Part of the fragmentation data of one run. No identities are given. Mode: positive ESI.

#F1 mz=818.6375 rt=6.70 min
[184.0736, 302]
[760.5867, 999]
[786.6010, 87]

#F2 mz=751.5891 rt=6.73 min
[203.1803, 58]
[204.1844, 29]
[269.2280, 38]
[270.2315, 32]
[292.3016, 51]
[293.3043, 40]
[361.2762, 894]
[362.2795, 999]
[364.2630, 41]
[365.2661, 29]
[387.2911, 82]
[388.2941, 115]
[390.2789, 659]
[391.2824, 580]
[464.3151, 29]
[465.3196, 28]
[484.2840, 58]
[485.2878, 92]
[609.5251, 42]
[610.5296, 612]
[733.5376, 103]
[749.1674, 49]

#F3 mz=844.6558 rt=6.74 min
[184.0747, 140]
[786.6035, 999]
[844.6567, 156]

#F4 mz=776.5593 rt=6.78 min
[184.0734, 124]
[185.0762, 24]
[186.0774, 9]
[203.1792, 6]
[292.3011, 9]
[361.2744, 119]
[387.2903, 313]
[389.3059, 9]
[390.2774, 141]
[416.2927, 88]
[484.2838, 10]
[510.2964, 22]
[577.5179, 24]
[635.5378, 146]
[718.5743, 75]
[758.5502, 19]
[776.5667, 999]

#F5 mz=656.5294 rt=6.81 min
[281.0127, 21]
[309.0448, 79]
[311.2595, 109]
[335.2572, 61]
[337.2728, 112]
[383.2456, 70]
[383.2808, 107]
[385.2787, 19]
[411.2738, 48]
[411.3089, 71]
[439.3066, 79]
[439.3420, 119]
[467.3750, 121]
[467.4096, 139]
[495.4410, 213]
[579.3453, 22]
[591.3727, 75]
[616.1805, 63]
[621.4207, 31]
[621.4897, 61]
[639.4997, 72]
[656.5335, 999]

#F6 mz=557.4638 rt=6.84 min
[257.2115, 58]
[258.2149, 53]
[283.2276, 129]
[284.2308, 146]
[285.2429, 99]
[286.2459, 101]
[311.2587, 72]
[312.2619, 92]
[313.2750, 126]
[314.2781, 172]
[339.2902, 57]
[340.2932, 89]
[521.4579, 20]
[522.4611, 999]
[540.4714, 76]

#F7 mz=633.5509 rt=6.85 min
[261.2209, 61]
[262.2238, 58]
[263.2392, 25]
[335.2585, 309]
[336.2617, 400]
[337.2737, 391]
[338.2773, 457]
[340.2916, 24]
[524.4562, 28]
[598.4909, 743]
[616.1760, 42]
[616.5012, 999]

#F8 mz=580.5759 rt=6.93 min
[59.0641, 456]
[137.0941, 22]
[149.1001, 26]
[149.1315, 22]
[165.0942, 30]
[191.1812, 29]
[215.1767, 34]
[233.1915, 127]
[285.2414, 150]
[307.2243, 64]
[311.2680, 61]
[313.2746, 258]
[335.2565, 22]
[337.2724, 41]
[534.5280, 23]
[545.4612, 197]
[547.4744, 82]
[562.5087, 84]
[563.4642, 49]
[563.5016, 52]
[565.4802, 23]
[580.5770, 999]

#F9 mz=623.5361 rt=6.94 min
[59.0642, 374]
[116.9694, 24]
[195.0363, 326]
[264.2741, 16]
[275.2033, 9]
[293.2828, 20]
[326.2459, 14]
[379.2857, 19]
[380.2872, 23]
[408.3202, 9]
[429.3761, 49]
[436.3526, 25]
[452.3732, 10]
[546.4620, 27]
[563.5591, 11]
[587.5908, 11]
[588.4913, 21]
[605.6031, 23]
[606.4830, 20]
[606.5184, 12]
[621.5685, 16]
[623.5378, 999]

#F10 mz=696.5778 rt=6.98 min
[383.3154, 212]
[397.2616, 192]
[409.3331, 95]
[423.2757, 212]
[425.2896, 145]
[437.3638, 117]
[451.3065, 317]
[453.3192, 109]
[479.3439, 229]
[479.3761, 120]
[507.4074, 236]
[521.4566, 895]
[523.4684, 100]
[535.4364, 81]
[547.4696, 93]
[563.4654, 125]
[581.5431, 384]
[591.4990, 286]
[616.1778, 310]
[636.1665, 133]
[679.5545, 131]
[696.5814, 999]

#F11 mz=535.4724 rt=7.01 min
[252.2698, 111]
[253.2733, 99]
[264.2701, 983]
[265.2734, 999]
[270.2815, 24]
[271.2838, 24]
[282.2803, 146]
[283.2837, 164]
[505.5179, 73]
[517.5181, 230]
[533.8394, 24]

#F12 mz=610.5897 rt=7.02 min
[59.0650, 530]
[264.2694, 44]
[311.2590, 158]
[312.2631, 206]
[313.2646, 136]
[337.2743, 122]
[338.2780, 207]
[339.2808, 171]
[534.5243, 70]
[552.5375, 22]
[573.4900, 25]
[574.4930, 13]
[575.4954, 618]
[593.4467, 13]
[593.5051, 179]
[608.6550, 21]
[610.5864, 999]

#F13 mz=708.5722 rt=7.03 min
[155.1063, 20]
[266.2857, 92]
[279.2681, 49]
[311.2614, 28]
[339.2921, 349]
[364.2630, 116]
[411.2751, 31]
[411.3095, 153]
[437.2910, 22]
[437.3258, 35]
[463.3305, 46]
[465.3600, 37]
[491.3736, 265]
[493.3890, 25]
[493.4240, 36]
[519.4436, 229]
[547.4729, 126]
[579.5311, 85]
[648.1995, 28]
[673.5412, 23]
[691.5562, 36]
[708.5710, 999]

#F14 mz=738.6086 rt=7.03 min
[269.2292, 51]
[280.2992, 67]
[293.2834, 94]
[361.2747, 999]
[378.2754, 701]
[452.3118, 86]
[465.3208, 207]
[467.3448, 68]
[484.2832, 116]
[493.3499, 112]
[493.3654, 65]
[495.4399, 139]
[523.4750, 180]
[549.4875, 341]
[597.5295, 305]
[661.4774, 80]
[678.5194, 105]
[703.5526, 59]
[720.5892, 60]
[721.5707, 48]
[721.5962, 54]
[736.1943, 49]

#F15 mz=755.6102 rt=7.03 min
[227.1283, 100]
[228.1350, 48]
[364.2621, 51]
[365.2652, 114]
[366.2689, 78]
[389.3040, 81]
[390.3102, 235]
[391.3127, 263]
[392.3146, 182]
[455.3388, 50]
[456.3437, 67]
[464.3480, 46]
[481.3555, 93]
[482.3571, 150]
[484.3709, 72]
[510.3852, 94]
[549.4861, 60]
[550.4891, 155]
[613.5573, 113]
[614.5590, 999]
[720.5859, 335]
[737.5707, 41]

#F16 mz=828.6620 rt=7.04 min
[184.0735, 178]
[629.5512, 50]
[770.6063, 999]
[828.6506, 314]

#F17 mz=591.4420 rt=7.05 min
[95.0873, 25]
[121.1031, 28]
[123.1181, 26]
[133.1022, 22]
[135.1185, 32]
[149.1340, 34]
[197.0816, 330]
[237.1134, 36]
[245.2267, 21]
[263.1277, 21]
[263.2403, 26]
[311.2594, 123]
[313.2792, 26]
[337.2751, 116]
[339.2923, 25]
[481.4427, 38]
[493.4283, 22]
[499.4530, 164]
[517.4634, 116]
[559.4138, 41]
[573.4340, 60]
[573.4885, 999]

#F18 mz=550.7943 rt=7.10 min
[133.1020, 111]
[264.2692, 117]
[267.2916, 236]
[268.2933, 79]
[532.5441, 999]

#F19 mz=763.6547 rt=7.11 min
[86.0985, 27]
[125.0005, 64]
[184.0737, 999]
[185.0762, 409]
[511.3596, 27]
[761.1862, 130]

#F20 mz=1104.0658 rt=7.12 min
[125.0014, 48]
[184.0743, 609]
[264.2673, 48]
[498.3374, 47]
[534.5248, 999]
[552.5369, 429]
[579.5286, 24]
[580.5297, 89]
[587.5354, 31]
[601.5238, 25]
[602.5189, 118]
[606.5648, 31]
[726.5057, 155]
[767.6292, 35]
[785.5884, 185]
[808.1033, 72]
[808.5931, 65]
[1104.0706, 327]

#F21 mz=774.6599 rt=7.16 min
[125.0009, 21]
[164.0090, 45]
[184.0741, 999]
[185.0768, 197]
[186.0783, 65]
[463.2227, 49]
[611.5411, 30]
[633.5224, 161]
[651.5346, 27]
[731.4995, 523]
[772.1632, 43]

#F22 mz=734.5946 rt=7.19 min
[184.0741, 202]
[253.2547, 31]
[294.3157, 13]
[296.2965, 28]
[327.2891, 23]
[435.3089, 11]
[437.3261, 23]
[439.3427, 16]
[463.3110, 14]
[489.3578, 16]
[491.3764, 13]
[517.3895, 24]
[519.4412, 12]
[545.4542, 19]
[573.4899, 34]
[579.5348, 235]
[616.1806, 123]
[674.2213, 22]
[691.5253, 20]
[699.5553, 11]
[717.5660, 19]
[734.5848, 999]

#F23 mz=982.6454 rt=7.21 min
[184.0730, 92]
[788.6174, 999]
[982.6439, 353]

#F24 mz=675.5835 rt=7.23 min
[59.0641, 154]
[557.1641, 48]
[615.1841, 66]
[616.1773, 999]
[617.1851, 93]

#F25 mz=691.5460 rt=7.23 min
[165.0916, 132]
[205.1348, 160]
[261.2186, 24]
[299.2605, 30]
[313.2838, 27]
[314.2798, 38]
[327.2908, 26]
[379.3030, 24]
[409.2923, 33]
[411.3104, 58]
[429.3745, 81]
[463.3383, 38]
[491.3883, 27]
[527.4858, 68]
[545.4876, 23]
[550.5369, 28]
[607.4967, 25]
[616.1644, 24]
[633.5037, 300]
[673.5412, 171]
[673.6274, 35]
[691.5494, 999]

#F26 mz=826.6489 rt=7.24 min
[162.9557, 55]
[184.0742, 999]
[599.5007, 50]
[723.4631, 49]
[766.5066, 803]
[767.4994, 536]
[768.5926, 42]
[808.6207, 78]
[823.9776, 39]
[824.0282, 48]

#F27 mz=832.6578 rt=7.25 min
[184.0730, 258]
[339.2930, 49]
[523.4661, 44]
[533.3813, 80]
[535.3654, 45]
[535.3987, 54]
[549.4881, 156]
[559.3660, 128]
[561.4142, 47]
[575.5033, 494]
[577.5193, 69]
[601.5194, 69]
[639.1627, 74]
[647.5972, 999]
[649.5210, 48]
[773.5046, 44]
[774.6247, 77]
[779.6051, 45]
[797.6145, 264]
[814.6221, 50]
[814.6616, 139]
[815.6277, 228]

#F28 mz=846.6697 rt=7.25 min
[184.0738, 139]
[517.4272, 42]
[531.4075, 18]
[533.4224, 23]
[547.3988, 24]
[547.4725, 38]
[549.4144, 18]
[549.4883, 49]
[573.4863, 32]
[575.5034, 57]
[601.5184, 53]
[611.4667, 35]
[613.4819, 20]
[661.6096, 19]
[687.5208, 46]
[786.5239, 15]
[788.6165, 714]
[793.6298, 22]
[811.6453, 102]
[828.6447, 24]
[829.6290, 19]
[846.6589, 999]

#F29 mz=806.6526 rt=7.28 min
[184.0728, 999]
[185.0760, 137]
[227.1271, 97]
[387.2867, 45]
[489.3569, 74]
[507.3670, 376]
[509.3817, 285]
[533.3784, 50]
[535.3881, 31]
[549.4802, 53]
[561.4062, 40]
[575.5021, 44]
[577.5145, 45]
[601.5170, 237]
[607.5537, 87]
[665.5856, 76]
[748.5832, 80]
[771.6118, 451]
[788.6010, 30]
[788.6356, 40]
[789.6182, 120]
[804.1112, 34]

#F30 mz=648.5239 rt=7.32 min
[259.2059, 17]
[264.2666, 30]
[269.2269, 18]
[287.2392, 21]
[297.2798, 54]
[327.2529, 95]
[351.2540, 123]
[355.2840, 77]
[375.2667, 66]
[403.2844, 38]
[405.2964, 19]
[407.3134, 39]
[431.3164, 35]
[459.3449, 18]
[463.3704, 16]
[515.4093, 24]
[543.4423, 72]
[600.6069, 17]
[613.4947, 48]
[630.6152, 75]
[631.4954, 239]
[648.5217, 999]

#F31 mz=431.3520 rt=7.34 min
[116.9680, 149]
[151.0747, 48]
[165.0539, 32]
[165.0910, 453]
[166.0943, 395]
[167.0697, 218]
[167.0967, 176]
[179.1010, 36]
[181.0843, 21]
[189.0912, 20]
[193.0846, 30]
[195.0360, 441]
[203.1052, 24]
[205.1214, 33]
[206.1240, 37]
[207.1034, 30]
[221.1177, 24]
[235.1328, 24]
[237.0831, 544]
[403.3552, 25]
[413.3397, 43]
[431.3524, 999]

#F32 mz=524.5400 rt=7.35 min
[256.2636, 219]
[268.3000, 791]
[286.3111, 105]
[506.5304, 605]
[524.5375, 999]

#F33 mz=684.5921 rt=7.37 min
[295.2444, 41]
[313.2553, 73]
[313.2748, 50]
[337.2746, 999]
[339.2896, 276]
[383.2787, 51]
[385.2776, 61]
[387.2902, 165]
[411.2762, 290]
[411.3108, 391]
[425.3275, 45]
[439.3062, 197]
[439.3412, 368]
[465.3965, 31]
[467.3738, 406]
[495.4420, 508]
[509.4572, 42]
[523.4723, 679]
[550.4924, 36]
[551.4940, 82]
[649.5161, 141]
[667.5303, 331]

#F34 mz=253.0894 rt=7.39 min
[59.0648, 496]
[88.9385, 32]
[114.9532, 41]
[116.9692, 929]
[134.9792, 71]
[152.9895, 36]
[195.0368, 999]
[253.0903, 90]

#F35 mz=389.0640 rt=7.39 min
[116.9689, 332]
[134.9791, 49]
[152.9895, 26]
[195.0370, 999]
[371.0566, 176]
[389.0663, 62]

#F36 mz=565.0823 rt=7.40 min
[116.9692, 32]
[195.0365, 257]
[268.9502, 32]
[310.9979, 46]
[329.0075, 129]
[353.0454, 28]
[371.0552, 999]
[565.0834, 75]

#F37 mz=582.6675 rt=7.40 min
[59.0640, 318]
[116.9686, 95]
[165.0917, 404]
[195.0369, 999]
[236.2415, 37]
[283.2292, 47]
[285.2441, 199]
[309.2331, 44]
[310.9939, 27]
[311.2608, 131]
[313.2754, 46]
[329.0059, 56]
[337.2767, 114]
[339.2920, 43]
[371.0557, 638]
[389.0649, 353]
[429.3734, 158]
[524.5427, 73]
[547.4728, 424]
[564.5217, 26]
[565.0816, 209]
[565.4952, 43]

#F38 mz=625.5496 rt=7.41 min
[59.0642, 35]
[263.2367, 71]
[264.2408, 63]
[327.2542, 501]
[328.2578, 505]
[353.2691, 41]
[354.2732, 52]
[379.2849, 86]
[380.2880, 139]
[382.3045, 43]
[407.3167, 496]
[408.3203, 957]
[410.3347, 56]
[436.3503, 79]
[437.3622, 45]
[438.3664, 114]
[464.3827, 39]
[492.4126, 102]
[519.4400, 175]
[520.4448, 999]
[548.4774, 89]
[608.4963, 46]

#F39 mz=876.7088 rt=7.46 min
[265.2521, 21]
[519.3716, 47]
[547.4745, 22]
[549.4854, 20]
[559.3962, 29]
[575.5039, 133]
[576.5043, 49]
[577.5179, 999]
[578.5242, 40]
[579.5304, 63]
[585.4111, 25]
[602.5187, 36]
[603.4221, 28]
[603.5347, 623]
[605.5474, 34]
[745.5989, 30]
[781.6044, 23]
[794.6099, 27]
[841.6726, 107]
[858.6840, 53]
[859.6760, 52]
[859.7724, 40]

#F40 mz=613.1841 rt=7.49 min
[264.2408, 30]
[312.2625, 34]
[313.2731, 161]
[314.2774, 325]
[315.2809, 335]
[316.2840, 152]
[337.2744, 100]
[338.2782, 252]
[339.2813, 329]
[340.2852, 201]
[341.2968, 41]
[342.2984, 21]
[357.0668, 22]
[358.0687, 22]
[576.5088, 70]
[577.5101, 129]
[578.5140, 999]
[596.5240, 86]
[613.1827, 139]

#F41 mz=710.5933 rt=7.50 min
[313.2741, 35]
[411.2742, 65]
[411.3101, 93]
[437.2920, 87]
[437.3233, 163]
[439.3055, 79]
[439.3430, 60]
[451.3452, 41]
[465.3222, 45]
[465.3574, 120]
[467.3733, 46]
[493.3886, 113]
[495.4405, 54]
[497.2744, 22]
[521.4555, 110]
[549.4876, 336]
[577.5065, 54]
[609.3943, 36]
[665.4608, 77]
[675.5566, 25]
[693.5652, 73]
[710.5848, 999]

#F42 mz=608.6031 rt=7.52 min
[313.2734, 37]
[327.0787, 70]
[328.0831, 57]
[337.2734, 32]
[383.1417, 101]
[384.1457, 105]
[439.2034, 173]
[440.2068, 315]
[495.2655, 334]
[496.2698, 999]
[551.3276, 104]
[552.3319, 853]
[573.4821, 41]
[590.5857, 21]
[591.5043, 30]
[608.6057, 44]

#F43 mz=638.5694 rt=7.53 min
[264.2368, 20]
[265.2492, 20]
[313.2712, 24]
[314.2804, 21]
[337.2730, 106]
[338.2766, 224]
[339.2834, 301]
[340.2935, 223]
[341.2969, 168]
[529.4908, 15]
[547.5043, 19]
[601.5223, 16]
[601.6282, 16]
[602.5220, 32]
[603.5256, 739]
[620.6291, 20]
[621.5359, 216]
[638.5661, 999]

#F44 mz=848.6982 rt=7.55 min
[184.0731, 78]
[277.2155, 28]
[489.3575, 43]
[519.4402, 145]
[531.4033, 18]
[533.4203, 113]
[549.4868, 62]
[559.4349, 22]
[575.5030, 61]
[577.5191, 44]
[587.4642, 27]
[603.5323, 21]
[613.4827, 180]
[663.6169, 34]
[689.5345, 189]
[699.5572, 18]
[790.6335, 25]
[795.6505, 54]
[813.6611, 267]
[830.6807, 23]
[831.6688, 23]
[848.6870, 999]

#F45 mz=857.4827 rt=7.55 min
[116.9687, 63]
[195.0363, 845]
[559.3990, 29]
[560.4044, 46]
[600.5073, 26]
[839.6681, 18]
[840.6513, 19]
[857.4836, 999]

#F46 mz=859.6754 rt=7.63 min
[59.0642, 15]
[195.0372, 47]
[196.0405, 13]
[493.3833, 8]
[535.4761, 8]
[549.4891, 13]
[551.5012, 17]
[577.4141, 13]
[577.5118, 11]
[602.5176, 15]
[603.4232, 11]
[603.4563, 15]
[665.5127, 23]
[799.6306, 19]
[801.6488, 16]
[806.6426, 14]
[823.6864, 12]
[824.6440, 14]
[841.6832, 56]
[842.6613, 12]
[845.6609, 8]
[859.6783, 999]

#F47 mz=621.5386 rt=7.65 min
[251.2648, 10]
[291.2627, 11]
[313.2773, 13]
[314.2754, 20]
[338.2766, 16]
[339.2843, 37]
[340.2916, 30]
[341.2985, 21]
[477.4186, 17]
[511.4853, 13]
[527.4836, 16]
[528.4872, 23]
[529.4450, 11]
[529.4850, 50]
[546.5054, 11]
[547.4966, 44]
[601.5167, 14]
[603.5261, 477]
[619.5300, 13]
[621.5371, 999]

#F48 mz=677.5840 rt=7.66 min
[59.0637, 271]
[135.1172, 40]
[255.2106, 52]
[379.2846, 287]
[380.2879, 387]
[381.2994, 127]
[382.3023, 199]
[406.3069, 33]
[434.3347, 37]
[487.3766, 70]
[488.3810, 152]
[489.3931, 204]
[490.3966, 540]
[516.4139, 34]
[544.4453, 62]
[558.1671, 61]
[572.4755, 69]
[600.5060, 169]
[616.1758, 81]
[617.1815, 999]
[618.1814, 107]
[660.5297, 279]

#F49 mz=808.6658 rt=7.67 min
[227.1275, 51]
[489.3564, 19]
[491.3726, 33]
[507.3676, 99]
[508.3718, 34]
[509.3822, 203]
[511.3987, 59]
[517.3912, 17]
[535.3964, 50]
[550.4918, 25]
[551.4969, 42]
[562.4180, 26]
[563.4193, 42]
[577.5164, 25]
[591.4637, 19]
[603.5342, 124]
[625.5137, 17]
[667.6017, 32]
[749.5109, 23]
[773.6266, 216]
[791.6425, 69]
[808.6588, 999]

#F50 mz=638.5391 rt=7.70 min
[263.2388, 32]
[336.2635, 37]
[337.2719, 147]
[338.2780, 209]
[339.2857, 270]
[340.2934, 218]
[341.2718, 146]
[341.2958, 156]
[342.3097, 45]
[343.3110, 37]
[379.2848, 59]
[393.3014, 41]
[407.3163, 107]
[421.3293, 37]
[451.3804, 29]
[519.4406, 36]
[533.4572, 120]
[547.4756, 29]
[561.4877, 24]
[602.5247, 29]
[603.5265, 999]
[621.5369, 280]

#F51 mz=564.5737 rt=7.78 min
[116.9687, 35]
[195.0366, 248]
[210.1521, 19]
[252.2689, 25]
[266.2846, 260]
[268.9514, 31]
[284.2960, 51]
[295.0044, 27]
[298.3115, 82]
[310.9994, 51]
[329.0097, 124]
[353.0450, 25]
[371.0558, 897]
[546.5620, 256]
[551.6273, 27]
[564.5734, 999]

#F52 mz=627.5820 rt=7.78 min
[327.2536, 197]
[328.2574, 198]
[353.2694, 58]
[354.2728, 63]
[355.2849, 130]
[356.2888, 158]
[381.3010, 223]
[382.3047, 393]
[384.3198, 73]
[409.3325, 554]
[410.3360, 999]
[412.3505, 113]
[437.3639, 188]
[438.3670, 450]
[439.3793, 189]
[440.3823, 471]
[466.3984, 171]
[493.4254, 58]
[494.4291, 291]
[521.4563, 64]
[522.4608, 420]
[550.4910, 105]

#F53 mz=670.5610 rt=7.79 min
[239.2382, 16]
[295.1973, 15]
[313.2747, 38]
[355.0730, 13]
[369.2622, 23]
[397.2949, 251]
[411.3450, 26]
[425.3295, 38]
[439.3734, 11]
[467.4109, 88]
[495.4411, 47]
[523.4694, 30]
[551.5035, 514]
[610.4667, 26]
[652.6599, 27]
[667.5120, 11]
[670.5565, 999]

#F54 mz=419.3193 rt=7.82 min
[57.0745, 102]
[71.0878, 299]
[85.1030, 202]
[85.1138, 29]
[121.0315, 53]
[127.1486, 193]
[149.0235, 999]
[153.0549, 34]
[195.0376, 22]
[275.1631, 334]
[293.1768, 137]
[314.9970, 35]
[419.3182, 808]

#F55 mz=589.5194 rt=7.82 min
[95.0877, 11]
[263.2371, 12]
[286.2490, 17]
[287.2498, 14]
[288.2511, 11]
[313.2747, 60]
[314.2774, 135]
[315.2798, 162]
[316.2823, 90]
[342.3097, 19]
[343.3122, 23]
[344.3147, 17]
[552.5051, 35]
[553.5066, 18]
[554.5125, 518]
[572.5234, 33]
[589.5187, 999]

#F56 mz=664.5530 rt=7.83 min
[313.2725, 58]
[314.2767, 80]
[315.2770, 57]
[335.2598, 34]
[367.2851, 62]
[369.3007, 105]
[369.3377, 45]
[390.3083, 69]
[391.3114, 59]
[405.2991, 76]
[407.3143, 48]
[419.3150, 32]
[495.2646, 40]
[496.2680, 129]
[545.4520, 36]
[551.3307, 40]
[552.3274, 126]
[559.4714, 113]
[608.3926, 147]
[629.5392, 262]
[647.5520, 315]
[664.5595, 999]

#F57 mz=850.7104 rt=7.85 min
[184.0735, 26]
[277.2170, 47]
[463.3418, 29]
[491.3728, 69]
[521.4568, 215]
[523.4656, 14]
[533.4198, 148]
[551.5034, 33]
[559.4323, 50]
[561.4520, 62]
[577.5201, 81]
[587.4669, 96]
[589.4838, 26]
[615.4990, 201]
[667.6186, 17]
[691.5505, 236]
[791.6110, 32]
[797.6652, 53]
[815.6757, 328]
[832.6989, 16]
[833.6851, 21]
[850.7056, 999]

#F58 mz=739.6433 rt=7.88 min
[109.1015, 22]
[155.1070, 54]
[439.3413, 501]
[440.3455, 686]
[465.3571, 354]
[466.3256, 34]
[466.3608, 577]
[467.3731, 195]
[468.3743, 310]
[493.3879, 442]
[494.3917, 855]
[524.4782, 62]
[549.4878, 276]
[550.4915, 999]
[577.5187, 69]
[578.5237, 324]
[704.5867, 39]
[721.6274, 20]
[722.5976, 78]
[737.2866, 31]

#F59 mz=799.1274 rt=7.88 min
[184.0725, 439]
[217.0179, 679]
[411.0476, 999]
[439.3097, 83]
[439.3465, 75]
[465.3221, 81]
[466.3288, 195]
[494.3894, 161]
[517.3561, 51]
[517.3944, 146]
[543.4002, 79]
[549.4892, 96]
[550.4977, 93]
[577.5228, 173]
[578.5273, 205]
[587.0569, 58]
[587.0701, 79]
[603.5356, 113]
[605.0786, 336]
[739.5331, 54]
[781.6631, 79]
[782.6246, 59]

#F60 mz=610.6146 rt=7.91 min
[59.0649, 64]
[195.0351, 26]
[239.2391, 23]
[263.2366, 30]
[311.2592, 111]
[313.2738, 519]
[337.2752, 486]
[339.2900, 161]
[561.5171, 30]
[573.6790, 23]
[575.5028, 999]
[593.5141, 89]
[610.6188, 189]

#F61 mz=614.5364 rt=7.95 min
[285.2428, 30]
[313.2747, 104]
[314.2783, 185]
[315.2811, 120]
[339.2901, 83]
[340.2939, 184]
[341.2965, 177]
[355.2857, 111]
[369.3017, 128]
[369.3365, 33]
[397.3315, 65]
[425.3637, 28]
[481.4264, 41]
[495.4428, 34]
[509.4589, 111]
[577.5201, 27]
[578.5235, 30]
[579.5280, 999]
[597.5383, 66]

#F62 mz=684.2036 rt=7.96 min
[73.0495, 22]
[147.0661, 45]
[207.0332, 74]
[221.0850, 144]
[267.0001, 68]
[281.0522, 92]
[295.1042, 38]
[324.9883, 22]
[339.2892, 29]
[341.0198, 445]
[355.0717, 342]
[359.0300, 25]
[400.9862, 71]
[429.0907, 687]
[445.1203, 20]
[475.0054, 24]
[489.0569, 31]
[603.5350, 27]
[651.1502, 17]
[682.0400, 20]
[684.2046, 999]

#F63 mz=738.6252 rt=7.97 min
[239.2381, 10]
[265.2544, 11]
[437.3275, 28]
[438.3302, 14]
[439.3139, 97]
[439.3425, 183]
[465.3587, 473]
[467.3752, 123]
[479.3731, 31]
[493.3903, 222]
[519.4426, 16]
[521.4234, 11]
[523.4757, 108]
[549.4902, 204]
[551.5065, 10]
[563.5032, 29]
[577.5219, 449]
[605.5434, 22]
[721.5992, 44]
[738.6200, 999]

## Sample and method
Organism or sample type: Homo sapiens
Material: white subcutaneous adipose tissue
Method: QTOF positive mode
Data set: Metabolomics Workbench ST000662 - GNPS - Lipidomics of hormone-sensitive lipase variants
Repository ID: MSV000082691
